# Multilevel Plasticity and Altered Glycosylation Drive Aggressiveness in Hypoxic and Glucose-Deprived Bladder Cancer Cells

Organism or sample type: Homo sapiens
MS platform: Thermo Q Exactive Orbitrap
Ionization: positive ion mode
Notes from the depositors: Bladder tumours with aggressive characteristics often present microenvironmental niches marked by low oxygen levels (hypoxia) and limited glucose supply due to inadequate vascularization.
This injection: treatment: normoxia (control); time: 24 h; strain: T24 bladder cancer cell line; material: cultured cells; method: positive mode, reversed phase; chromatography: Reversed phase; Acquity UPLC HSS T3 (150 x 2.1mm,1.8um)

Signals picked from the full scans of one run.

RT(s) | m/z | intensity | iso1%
158 | 197.117 | 5.6e4 | -
158 | 308.091 | 4.7e4 | -
161 | 251.125 | 1.7e5 | -
161 | 136.017 | 1.3e5 | -
161 | 115.958 | 6.0e4 | -
161 | 261.887 | 5.1e4 | -
161 | 80.025 | 5.0e4 | -
162 | 270.042 | 2.4e5 | -
162 | 182.190 | 2.1e5 | -
162 | 135.980 | 1.6e5 | -
162 | 113.932 | 1.4e5 | -
162 | 136.005 | 1.1e5 | -
162 | 113.951 | 9.8e4 | -
162 | 222.961 | 7.2e4 | -
162 | 298.925 | 6.7e4 | -
162 | 101.985 | 5.9e4 | -
162 | 181.159 | 5.8e4 | -
163 | 181.086 | 1.3e5 | -
163 | 325.920 | 1.1e5 | -
163 | 109.989 | 6.6e4 | -
163 | 197.037 | 6.2e4 | -
164 | 193.050 | 2.1e5 | -
164 | 193.122 | 1.2e5 | -
164 | 285.894 | 1.2e5 | -
164 | 199.097 | 9.7e4 | -
166 | 102.536 | 2.9e5 | -
166 | 90.009 | 2.5e5 | -
166 | 256.063 | 1.4e5 | -
166 | 195.102 | 9.7e4 | -
166 | 168.124 | 5.6e4 | -
166 | 125.991 | 5.4e4 | -
167 | 210.089 | 7.5e4 | -
167 | 137.000 | 6.7e4 | -
168 | 153.139 | 1.9e5 | -
168 | 91.025 | 5.6e4 | -
170 | 133.065 | 1.3e5 | -
170 | 189.110 | 1.1e5 | -
170 | 152.054 | 8.7e4 | -
170 | 109.011 | 8.1e4 | -
170 | 219.113 | 6.3e4 | -
